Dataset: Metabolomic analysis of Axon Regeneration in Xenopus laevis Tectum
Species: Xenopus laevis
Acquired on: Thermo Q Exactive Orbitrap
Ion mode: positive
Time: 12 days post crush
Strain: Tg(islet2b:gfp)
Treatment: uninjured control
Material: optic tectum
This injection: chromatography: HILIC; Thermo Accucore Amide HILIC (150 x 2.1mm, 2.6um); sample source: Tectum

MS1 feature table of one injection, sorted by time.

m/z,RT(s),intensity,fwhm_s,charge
233.0778,89,5.8e5,4,-
220.0896,89,5.6e5,4,-
283.1742,89,5.5e5,4,-
277.1131,89,5.5e5,4,1
526.4296,89,5.5e5,4,1
326.3770,89,5.3e5,4,1
438.3775,89,5.3e5,4,1
348.3249,89,5.1e5,4,1
132.1016,89,5.0e5,4,-
116.1070,89,5.0e5,4,-
314.3042,89,5.0e5,4,-
664.4607,89,4.9e5,4,1
481.2603,89,4.9e5,4,1
139.1226,89,4.9e5,4,-
478.2914,89,4.9e5,4,1
587.2728,89,4.9e5,3,1
416.2839,89,4.8e5,4,-
454.3722,89,4.7e5,4,1
498.3983,89,4.7e5,4,1
468.3880,89,4.6e5,4,1
564.3571,89,4.6e5,4,1
179.0632,89,4.5e5,3,-
342.3355,89,4.5e5,4,-
318.2781,89,4.5e5,4,1
708.4869,89,4.4e5,4,1
597.3379,89,4.4e5,4,1
553.3117,89,4.4e5,4,1
410.3463,89,4.4e5,4,1
119.1178,89,4.3e5,4,-
527.2728,89,4.2e5,4,-
512.4140,89,4.2e5,4,1
484.3826,89,4.1e5,4,1
541.2602,89,4.0e5,4,1
444.3302,89,3.9e5,4,1
631.2988,89,3.8e5,3,-
542.4243,89,3.8e5,4,1
141.1382,89,3.8e5,4,-
424.3617,89,3.8e5,4,1
570.4555,89,3.8e5,4,1
493.3119,89,3.7e5,4,-
299.1203,89,3.6e5,4,-
443.3328,89,3.5e5,4,-
270.2782,89,3.5e5,4,-
641.3640,89,3.5e5,3,1
312.2886,89,3.5e5,4,-
242.2834,89,3.4e5,4,-
337.1452,89,3.4e5,4,1
556.4399,89,3.3e5,4,1
440.3567,89,3.3e5,4,1
313.3201,89,3.2e5,4,-
144.9818,89,3.2e5,4,-
132.0029,89,3.2e5,4,-
429.3172,89,3.2e5,3,-
586.4504,89,3.2e5,4,1
81.0451,89,3.2e5,4,-
100.1122,89,3.1e5,4,-
528.4087,89,3.1e5,4,1
449.2857,89,3.1e5,3,-
675.3250,89,3.1e5,3,-
352.1812,89,3.1e5,4,-
429.3713,89,3.1e5,4,-
268.2109,89,3.1e5,4,-
468.4396,89,3.1e5,4,1
173.1069,89,3.0e5,5,-
537.3380,89,3.0e5,4,-
487.3589,89,2.9e5,3,-
111.0917,89,2.9e5,4,-
483.2468,89,2.9e5,4,-
600.4660,89,2.9e5,4,1
394.3513,89,2.9e5,4,1
251.1845,89,2.9e5,4,-
742.4477,89,2.8e5,4,1
366.2909,89,2.8e5,4,1
509.2857,89,2.8e5,4,-
386.2370,89,2.8e5,4,-
123.0789,89,2.8e5,4,-
308.2421,89,2.8e5,4,-
399.2493,89,2.7e5,4,1
543.2470,89,2.7e5,4,-
398.2401,89,2.7e5,3,-
614.4816,89,2.7e5,4,1
196.2054,89,2.6e5,4,-
182.1898,89,2.6e5,4,-
299.3048,89,2.6e5,4,-
585.2863,89,2.6e5,4,-
342.2110,89,2.6e5,4,-
374.3404,89,2.6e5,4,-
430.2633,89,2.5e5,4,-
155.1441,89,2.5e5,5,-
153.1382,89,2.5e5,4,-
296.2937,89,2.5e5,3,-
380.3357,89,2.5e5,4,-
342.1005,89,2.4e5,5,-
95.0606,89,2.4e5,4,-
87.0920,89,2.4e5,3,-
338.2597,89,2.4e5,4,-
459.3277,89,2.4e5,3,-
366.3201,89,2.3e5,4,-
460.3099,89,2.3e5,4,-
396.3306,89,2.3e5,4,-
571.2988,89,2.3e5,4,-
285.2891,89,2.3e5,4,-
752.5130,89,2.3e5,4,1
525.2864,89,2.3e5,4,-
581.3640,89,2.3e5,4,1
327.2001,89,2.2e5,4,-
415.3016,89,2.2e5,4,-
173.0780,89,2.2e5,5,-
659.5809,89,2.2e5,4,1
572.4349,89,2.2e5,4,-
608.3830,89,2.2e5,4,1
219.0944,89,2.2e5,4,-
685.3902,89,2.2e5,4,-
215.1248,89,2.1e5,5,-
434.2653,89,2.1e5,4,-
258.2782,89,2.0e5,4,-
503.3329,89,2.0e5,4,-
330.3144,89,2.0e5,4,-
534.3103,89,2.0e5,4,-
130.1588,89,2.0e5,4,-
296.2423,89,2.0e5,4,-
270.3145,89,2.0e5,4,-
644.4921,89,2.0e5,4,1
371.0910,89,2.0e5,4,-
719.3508,89,2.0e5,4,1
285.3271,89,1.9e5,4,-
629.3128,89,1.9e5,4,-
129.1384,89,1.9e5,8,-
407.1663,89,1.9e5,4,-
652.4090,89,1.8e5,4,-
474.2894,89,1.8e5,4,-
473.3432,89,1.8e5,4,-
210.1330,89,1.8e5,5,-
479.3576,89,1.8e5,3,-
352.3046,89,1.8e5,4,-
400.3043,89,1.8e5,4,-
271.2735,89,1.7e5,4,-
563.3538,89,1.7e5,6,-
449.3472,89,1.7e5,4,-
786.4739,89,1.7e5,4,1
312.3614,89,1.7e5,5,-
363.1401,89,1.7e5,4,-
499.2205,89,1.7e5,4,-
462.3483,89,1.7e5,4,-
158.1535,89,1.7e5,4,-
146.9799,89,1.7e5,6,-
340.3199,89,1.7e5,4,-
391.1923,89,1.7e5,4,-
729.4157,89,1.7e5,4,-
327.0721,89,1.6e5,6,-
445.3120,89,1.6e5,4,-
591.3849,89,1.6e5,4,-
104.1053,89,1.6e5,5,-
547.3587,89,1.6e5,3,-
451.1924,89,1.6e5,3,-
89.0599,89,1.6e5,4,-
630.4764,89,1.6e5,4,-
160.1328,89,1.6e5,5,-
465.2600,89,1.6e5,5,-
452.3204,89,1.6e5,4,-
188.1640,89,1.6e5,4,-
368.4237,89,1.6e5,4,-
578.3364,89,1.6e5,4,-
331.2079,89,1.6e5,4,-
91.0544,89,1.5e5,4,-
659.3511,89,1.5e5,4,-
444.3070,89,1.5e5,4,-
303.1405,89,1.5e5,5,-
347.1664,89,1.5e5,6,-
533.3433,89,1.5e5,4,1
569.3129,89,1.5e5,4,-
401.2861,89,1.5e5,3,-
148.0964,89,1.5e5,5,-
531.3849,89,1.4e5,4,-
446.2580,89,1.4e5,4,-
635.4107,89,1.4e5,4,-
71.0820,89,1.4e5,4,-
616.4612,89,1.4e5,4,-
680.4781,89,1.4e5,4,-
150.1273,89,1.4e5,5,-
658.5079,89,1.4e5,5,-
473.2631,89,1.4e5,4,-
202.1796,89,1.4e5,5,-
387.0858,89,1.4e5,4,-
625.3901,89,1.3e5,4,-
254.1589,89,1.3e5,4,-
503.3538,89,1.3e5,4,-
519.3276,89,1.3e5,4,-
114.1277,89,1.3e5,4,-
399.3067,89,1.3e5,7,-
517.3695,89,1.3e5,4,-
708.5084,89,1.3e5,5,-
259.1144,89,1.3e5,5,-
252.1433,89,1.3e5,4,-
472.3616,89,1.3e5,4,-
69.0453,89,1.3e5,5,-
368.3508,89,1.3e5,4,-
495.2185,89,1.2e5,6,-
540.4451,89,1.2e5,4,-
405.2599,89,1.2e5,5,-
669.4160,89,1.2e5,5,-
302.2833,89,1.2e5,7,-
615.3250,89,1.2e5,4,-
490.2842,89,1.2e5,5,-
439.2207,89,1.2e5,6,-
577.3698,89,1.2e5,3,1
562.3414,89,1.2e5,4,-
141.1019,89,1.2e5,4,-
505.3121,89,1.2e5,4,-
633.2957,89,1.2e5,5,-
495.0887,89,1.2e5,4,-
516.3875,89,1.1e5,5,-
477.3420,89,1.1e5,4,-
121.9742,89,1.1e5,4,-
127.1228,89,1.1e5,4,-
408.3673,89,1.1e5,7,-
763.3775,89,1.1e5,4,-
213.1380,89,1.1e5,5,-
702.5335,89,1.0e5,5,-
796.5389,89,1.0e5,5,-
428.3356,89,1.0e5,5,-
231.1265,89,1.0e5,5,-
405.0520,89,1.0e5,5,-
313.1974,89,1.0e5,5,-
416.2472,89,1.0e5,7,-
674.5028,89,9.9e4,4,-
389.2499,89,9.9e4,4,-
688.5178,89,9.8e4,5,-
228.2315,89,9.8e4,5,-
90.9769,89,9.8e4,6,-
416.2264,89,9.4e4,4,-
222.1694,89,9.3e4,4,-
102.1279,90,6.0e5,4,-
429.2792,90,2.6e5,5,-
385.2529,90,2.5e5,4,-
504.3359,90,1.3e5,5,-
341.2270,90,1.2e5,5,-
114.0662,90,1.2e5,6,-
548.3621,90,1.2e5,4,-
86.0967,96,1.2e6,4,-
284.3213,98,1.6e5,4,-
132.0028,103,2.2e5,3,-
81.9882,103,1.6e5,9,-
121.0161,103,1.6e5,12,-
398.2399,103,1.3e5,9,-
465.2596,103,1.2e5,8,-
589.2695,103,1.0e5,7,-
673.3384,103,9.8e4,7,-
437.2340,104,1.5e6,4,1
217.1039,104,1.5e6,4,1
133.0757,104,1.4e6,4,1
360.3609,104,1.4e6,4,1
321.1297,104,1.4e6,3,1
481.2601,104,1.3e6,4,1
282.3144,104,1.1e6,4,1
525.2862,104,1.1e6,5,1
233.2004,104,1.1e6,4,1
263.0879,104,1.1e6,4,1
318.2909,104,1.0e6,4,1
576.4083,104,9.8e5,4,1
277.1038,104,9.4e5,4,1
328.2316,104,8.8e5,4,1
620.4343,104,8.7e5,5,1
566.3433,104,8.5e5,5,1
87.1001,104,8.3e5,3,-
532.3823,104,8.3e5,4,1
125.1071,104,8.3e5,4,1
118.1225,104,8.2e5,4,-
198.0971,104,8.0e5,4,-
610.3692,104,7.9e5,5,1
212.1485,104,7.8e5,4,-
346.3090,104,7.8e5,4,1
95.0606,104,7.3e5,4,-
203.1748,104,7.1e5,3,-
654.3953,104,6.7e5,4,1
324.1499,104,6.5e5,4,-
118.0862,104,6.1e5,4,-
81.0451,104,5.9e5,4,-
239.1479,104,5.8e5,4,-
488.3562,104,5.8e5,4,1
273.1662,104,5.5e5,4,-
123.0789,104,5.4e5,4,-
522.3173,104,5.4e5,4,1
698.4213,104,5.4e5,4,1
228.2678,104,5.3e5,4,1
195.1220,104,5.1e5,4,-
139.1226,104,5.0e5,4,-
100.1123,104,4.9e5,4,-
372.2576,104,4.9e5,4,1
132.1016,104,4.8e5,4,-
352.1809,104,4.6e5,4,-
116.1069,104,4.5e5,4,-
440.4080,104,4.1e5,4,1
318.2779,104,4.0e5,4,1
342.3352,104,4.0e5,4,1
69.0453,104,3.9e5,3,-
393.2843,104,3.8e5,4,1
708.4865,104,3.8e5,4,1
444.3300,104,3.7e5,4,1
277.1130,104,3.7e5,4,1
326.3768,104,3.7e5,4,-
597.3376,104,3.7e5,4,1
421.3156,104,3.6e5,4,1
314.3040,104,3.6e5,4,-
141.1382,104,3.5e5,4,-
553.3115,104,3.4e5,4,1
208.1172,104,3.4e5,4,-
312.2883,104,3.3e5,4,-
233.0778,104,3.3e5,4,-
526.4293,104,3.3e5,4,1
348.3246,104,3.2e5,4,1
482.4032,104,3.2e5,4,1
220.0895,104,3.1e5,4,-
460.2670,104,3.1e5,4,-
119.1178,104,3.1e5,4,-
111.0917,104,3.0e5,4,-
478.2912,104,3.0e5,4,1
430.2631,104,3.0e5,4,-
587.2727,104,3.0e5,4,-
386.2369,104,3.0e5,4,-
270.2781,104,3.0e5,4,-
242.2832,104,2.8e5,4,1
631.2985,104,2.8e5,4,-
474.2892,104,2.8e5,5,1
641.3637,104,2.7e5,4,-
742.4475,104,2.7e5,5,1
123.0551,104,2.7e5,4,-
468.3877,104,2.6e5,4,1
296.2935,104,2.6e5,4,-
283.1739,104,2.6e5,4,-
342.2108,104,2.6e5,4,-
493.3116,104,2.6e5,4,1
153.1381,104,2.5e5,4,-
483.1634,104,2.4e5,4,-
438.3771,104,2.4e5,4,1
144.9817,104,2.4e5,4,-
251.1844,104,2.3e5,4,-
675.3246,104,2.3e5,4,-
340.3197,104,2.2e5,4,-
337.1450,104,2.2e5,4,-
87.0919,104,2.2e5,4,-
285.2890,104,2.2e5,4,-
366.2907,104,2.1e5,4,-
130.1587,104,2.1e5,4,-
430.2420,104,2.1e5,4,-
424.3615,104,2.0e5,4,-
374.3402,104,2.0e5,4,-
509.2855,104,2.0e5,5,-
215.1247,104,2.0e5,4,-
685.3897,104,2.0e5,4,-
449.2855,104,2.0e5,4,-
368.4235,104,2.0e5,4,-
527.2725,104,2.0e5,4,-
258.2780,104,1.9e5,4,-
330.3141,104,1.9e5,4,-
484.3825,104,1.9e5,4,1
394.3511,104,1.9e5,4,-
543.2464,104,1.9e5,4,-
786.4734,104,1.9e5,4,1
483.2464,104,1.9e5,4,-
155.1440,104,1.8e5,3,-
271.2733,104,1.8e5,4,-
454.3720,104,1.8e5,4,-
752.5128,104,1.8e5,4,1
90.9769,104,1.8e5,4,-
101.1075,104,1.8e5,4,-
301.0741,104,1.7e5,12,-
338.2595,104,1.7e5,4,-
285.3269,104,1.7e5,4,-
537.3378,104,1.7e5,4,-
160.1327,104,1.7e5,7,-
371.0908,104,1.7e5,4,-
440.3565,104,1.7e5,4,-
114.1277,104,1.6e5,4,-
270.3144,104,1.6e5,4,-
434.2650,104,1.6e5,4,-
363.1400,104,1.6e5,5,-
410.3459,104,1.6e5,4,-
139.0498,104,1.6e5,4,-
586.2894,104,1.6e5,4,-
97.0762,104,1.6e5,4,-
400.3042,104,1.6e5,4,-
303.1403,104,1.5e5,4,-
179.0631,104,1.5e5,5,-
604.3514,104,1.5e5,4,-
140.0678,104,1.5e5,4,-
368.3508,104,1.5e5,4,-
173.1068,104,1.5e5,4,-
719.3503,104,1.4e5,4,-
615.3246,104,1.4e5,4,-
451.1922,104,1.4e5,4,-
302.2831,104,1.4e5,5,-
299.1201,104,1.4e5,4,-
173.0779,104,1.3e5,5,-
729.4154,104,1.3e5,5,-
581.3639,104,1.3e5,4,-
462.3479,104,1.3e5,4,-
331.2078,104,1.3e5,4,-
472.3613,104,1.3e5,4,-
571.2985,104,1.3e5,4,-
